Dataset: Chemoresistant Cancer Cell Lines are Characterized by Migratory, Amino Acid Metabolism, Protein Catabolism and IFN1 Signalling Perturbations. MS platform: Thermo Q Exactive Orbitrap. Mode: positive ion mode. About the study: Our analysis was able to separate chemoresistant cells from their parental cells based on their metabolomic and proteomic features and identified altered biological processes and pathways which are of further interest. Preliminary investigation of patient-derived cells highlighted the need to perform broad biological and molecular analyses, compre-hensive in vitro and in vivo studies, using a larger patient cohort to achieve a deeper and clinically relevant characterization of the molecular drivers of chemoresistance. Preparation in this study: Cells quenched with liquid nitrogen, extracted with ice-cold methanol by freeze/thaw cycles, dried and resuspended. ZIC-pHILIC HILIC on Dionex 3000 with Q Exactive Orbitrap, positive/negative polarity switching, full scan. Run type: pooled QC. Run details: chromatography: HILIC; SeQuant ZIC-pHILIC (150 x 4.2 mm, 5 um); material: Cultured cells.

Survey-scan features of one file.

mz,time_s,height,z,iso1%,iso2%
112.0507,661,1.2e6,-,-,-
184.0718,661,1.0e6,-,-,-
147.0011,661,8.7e5,-,-,-
285.8169,662,1.1e6,-,-,-
500.7128,662,9.9e5,-,-,-
120.0809,662,9.1e5,-,-,-
212.0603,662,8.7e5,-,-,-
258.1085,662,2.5e6,-,-,-
283.0698,662,1.2e6,-,-,-
150.9925,663,8.8e5,-,-,-
415.7764,664,5.0e6,-,-,-
178.0863,664,4.5e6,1,14,-
455.3493,664,2.4e6,-,-,-
599.4010,664,2.0e6,-,-,-
502.7110,664,1.9e6,-,-,-
256.0078,664,1.5e6,-,-,-
288.2531,664,1.3e6,-,-,-
786.5982,664,1.2e6,-,-,-
276.1078,664,1.1e6,-,-,-
506.7078,664,9.3e5,-,-,-
411.7799,665,4.3e6,-,-,-
213.9780,665,4.2e6,-,-,-
150.0339,665,3.1e6,-,-,-
150.0131,665,2.3e6,-,-,-
149.0639,665,1.0e6,-,-,-
87.0263,665,9.5e5,-,-,-
150.0817,666,4.5e6,-,-,-
150.0306,666,2.0e6,-,-,-
327.8466,666,1.2e6,-,-,-
407.1590,666,1.2e6,-,-,-
376.2259,666,1.1e6,-,-,-
134.0311,666,1.0e6,-,-,-
299.1092,666,8.7e5,-,-,-
102.0551,667,4.3e6,-,-,-
172.0404,667,1.2e6,-,-,-
238.9909,667,1.1e6,-,-,-
194.1176,668,2.8e6,-,-,-
138.0488,668,2.6e6,-,-,-
191.0849,668,1.2e6,-,-,-
432.8703,668,1.2e6,-,-,-
414.7813,668,1.0e6,-,-,-
400.2438,668,8.8e5,-,-,-
155.0690,668,8.3e5,-,-,-
341.9393,669,3.1e6,-,-,-
343.9371,669,2.6e6,-,-,-
504.7096,669,1.5e6,-,-,-
227.6773,669,1.3e6,-,-,-
158.0682,669,1.3e6,-,-,-
188.1282,670,2.6e6,-,-,-
328.8418,670,2.5e6,-,-,-
235.9256,670,8.9e5,-,-,-
229.1010,670,8.3e5,-,-,-
135.0352,671,1.3e6,-,-,-
413.2877,671,8.4e5,-,-,-
86.0965,672,3.5e6,-,-,-
145.0049,672,1.3e6,-,-,-
196.0970,672,1.1e6,-,-,-
123.0554,672,1.0e6,-,-,-
228.0978,673,5.0e6,-,-,-
150.0779,673,4.7e6,-,-,-
150.0348,673,3.1e6,-,-,-
112.0871,673,2.9e6,-,-,-
145.0013,673,2.2e6,-,-,-
144.9666,673,1.9e6,-,-,-
354.1483,673,1.2e6,-,-,-
212.0681,673,1.2e6,-,-,-
139.0582,673,1.1e6,-,-,-
147.0008,673,1.0e6,-,-,-
212.0560,673,9.5e5,-,-,-
341.7637,674,2.0e6,-,-,-
351.2060,675,3.3e6,-,-,-
170.1177,675,2.7e6,-,-,-
417.7747,675,1.6e6,-,-,-
186.1125,676,2.4e6,-,-,-
212.1162,676,1.7e6,-,-,-
443.1961,677,2.9e6,-,-,-
144.9941,677,2.6e6,-,-,-
193.1419,677,1.7e6,-,-,-
349.2647,677,1.4e6,2,54,-
127.0728,677,1.2e6,-,-,-
445.1651,677,8.8e5,-,-,-
250.0508,678,2.2e6,-,-,-
417.1879,678,1.8e6,-,-,-
196.8845,678,1.1e6,-,-,-
215.0942,678,1.1e6,-,-,-
199.1012,678,9.5e5,-,-,-
224.1281,679,3.9e6,-,-,-
422.2178,679,3.0e6,-,-,-
243.0529,679,2.8e6,-,-,-
205.0816,679,2.6e6,-,-,-
325.8487,679,2.0e6,-,-,-
205.0653,679,1.3e6,-,-,-
159.0917,680,3.8e6,-,-,-
132.0808,680,2.8e6,-,-,-
217.1241,680,2.7e6,-,-,-
308.0456,680,2.6e6,-,-,-
130.9666,680,2.6e6,-,-,-
214.1000,680,2.3e6,-,-,-
431.1690,680,1.5e6,-,-,-
310.0439,680,1.4e6,-,-,-
175.1191,680,1.2e6,-,-,-
130.0652,681,1.9e6,-,-,-
128.0707,681,1.7e6,-,-,-
371.1480,681,1.2e6,-,-,-
427.1901,681,9.5e5,-,-,-
118.0653,681,4.4e6,-,-,-
145.0273,681,9.8e5,-,-,-
146.9962,681,8.9e5,-,-,-
146.0601,682,4.8e6,-,-,-
144.0809,682,4.3e6,-,-,-
212.0741,682,2.1e6,-,-,-
117.0573,682,1.9e6,-,-,-
170.0601,682,1.7e6,-,-,-
378.1327,682,1.3e6,-,-,-
444.1991,682,1.2e6,-,-,-
143.0731,682,1.1e6,-,-,-
426.1868,683,3.6e6,-,-,-
471.3751,683,3.1e6,1,19,-
283.8183,683,2.0e6,-,-,-
212.0785,683,1.7e6,-,-,-
188.0634,683,1.1e6,-,-,-
149.0233,683,9.8e5,-,-,-
115.0542,683,9.0e5,-,-,-
212.8972,683,7.9e5,-,-,-
191.0553,684,1.4e6,-,-,-
199.0636,684,1.4e6,-,-,-
205.0714,684,1.3e6,-,-,-
144.0657,684,1.2e6,-,-,-
173.1365,684,1.1e6,-,-,-
121.9580,684,1.0e6,-,-,-
353.1914,684,9.2e5,-,-,-
439.2158,684,8.0e5,-,-,-
186.0762,685,3.5e6,-,-,-
205.0603,685,9.2e5,-,-,-
212.1225,686,9.2e5,-,-,-
203.1392,687,3.4e6,-,-,-
195.1346,687,2.7e6,-,-,-
168.0656,687,1.4e6,-,-,-
215.0355,687,7.9e5,-,-,-
144.9977,688,1.7e6,-,-,-
235.0808,688,1.7e6,-,-,-
132.9648,688,1.4e6,-,-,-
175.0714,688,1.3e6,-,-,-
162.9845,688,1.3e6,-,-,-
455.1670,688,1.2e6,-,-,-
249.0610,688,9.9e5,-,-,-
146.1652,688,8.7e5,-,-,-
260.0531,688,8.7e5,-,-,-
471.1069,688,8.5e5,-,-,-
224.1129,689,4.7e6,-,-,-
134.0812,689,1.7e6,-,-,-
698.3272,689,8.5e5,-,-,-
246.0948,691,2.3e6,1,18,-
416.1594,691,1.6e6,-,-,-
212.1289,691,1.5e6,-,-,-
212.0675,691,1.1e6,-,-,-
205.1327,691,9.1e5,-,-,-
144.9597,691,2.0e6,-,-,-
391.2839,691,1.0e6,-,-,-
236.0729,691,9.7e5,-,-,-
194.0483,692,3.7e6,-,-,-
276.1958,692,1.1e6,-,-,-
146.9926,692,1.0e6,-,-,-
144.9354,692,8.1e5,-,-,-
212.1121,693,1.2e6,-,-,-
146.9897,693,9.9e5,-,-,-
366.0964,696,1.4e6,-,-,-
238.9910,696,8.2e5,-,-,-
158.1175,696,7.9e5,-,-,-
951.0411,697,1.7e6,-,-,-
244.0928,697,1.6e6,-,-,-
127.0503,698,5.2e6,-,-,-
119.0163,698,4.5e6,-,-,-
331.2543,699,1.1e6,-,-,-
136.0427,700,2.3e6,-,-,-
162.1126,700,1.8e6,-,-,-
145.0472,701,1.7e6,-,-,-
237.0869,701,1.0e6,-,-,-
269.1388,701,8.0e5,-,-,-
270.1351,702,2.8e6,-,-,-
275.0905,702,2.2e6,-,-,-
187.1077,702,2.1e6,-,-,-
253.1089,702,1.2e6,-,-,-
249.0206,703,8.8e5,-,-,-
305.2285,703,8.5e5,-,-,-
383.2172,705,8.7e5,-,-,-
247.1287,706,1.0e6,-,-,-
170.0802,706,8.0e5,-,-,-
276.1441,707,2.2e6,-,-,-
144.1021,707,1.3e6,-,-,-
144.9610,707,1.3e6,-,-,-
697.5389,707,1.2e6,-,-,-
101.0598,707,1.1e6,-,-,-
359.1843,708,1.1e6,-,-,-
169.0473,709,1.7e6,-,-,-
164.0919,710,2.3e6,-,-,-
245.0771,710,1.0e6,-,-,-
180.0689,710,9.6e5,-,-,-
175.0715,710,9.3e5,-,-,-
191.0291,711,1.6e6,-,-,-
